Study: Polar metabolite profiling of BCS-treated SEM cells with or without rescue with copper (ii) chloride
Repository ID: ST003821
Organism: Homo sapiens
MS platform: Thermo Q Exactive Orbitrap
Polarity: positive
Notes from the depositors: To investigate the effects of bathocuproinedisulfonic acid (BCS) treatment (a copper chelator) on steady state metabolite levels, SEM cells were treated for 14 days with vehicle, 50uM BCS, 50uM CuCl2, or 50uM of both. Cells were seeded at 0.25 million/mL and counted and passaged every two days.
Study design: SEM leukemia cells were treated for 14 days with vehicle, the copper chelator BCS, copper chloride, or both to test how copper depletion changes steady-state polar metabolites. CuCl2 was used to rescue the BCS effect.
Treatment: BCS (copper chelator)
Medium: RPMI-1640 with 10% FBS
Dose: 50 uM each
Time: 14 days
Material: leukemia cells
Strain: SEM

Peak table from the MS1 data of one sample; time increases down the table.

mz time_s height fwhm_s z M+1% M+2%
146.027 424 5.0e5 9 - - -
187.108 424 4.7e5 12 - - -
260.076 424 4.5e5 15 - - -
113.023 424 4.5e5 9 - - -
190.071 424 4.3e5 10 - - -
250.092 424 3.5e5 13 - - -
217.118 424 3.3e5 10 - - -
103.039 424 2.8e5 19 - - -
362.107 424 2.6e5 10 - - -
161.092 424 2.1e5 27 - - -
121.040 424 2.0e5 10 - - -
361.075 424 1.8e5 10 - - -
302.086 424 1.5e5 31 - - -
561.992 424 1.3e5 9 - - -
258.061 424 1.3e5 13 - - -
383.101 424 1.2e5 7 - - -
225.135 424 1.2e5 7 - - -
167.107 424 1.2e5 131 - - -
262.092 424 1.2e5 6 - - -
151.039 424 1.2e5 7 - - -
191.103 425 7.1e5 24 - - -
207.062 425 3.1e5 9 - - -
559.995 425 2.7e5 12 - - -
265.032 425 2.5e5 7 - - -
206.066 425 2.1e5 10 - - -
164.092 425 1.6e5 21 - - -
181.061 425 1.4e5 12 - - -
187.060 425 1.2e5 19 - - -
151.112 425 1.1e5 140 - - -
159.113 425 9.8e4 27 - - -
155.010 427 6.1e5 9 - - -
123.097 427 5.8e5 12 - - -
325.063 427 3.8e5 10 - - -
242.077 427 1.7e5 12 - - -
175.071 427 1.6e5 19 - - -
206.139 427 1.1e5 9 - - -
445.176 427 9.4e4 53 - - -
160.133 428 4.2e5 16 - - -
116.065 428 3.3e5 12 - - -
187.180 428 2.9e5 99 - - -
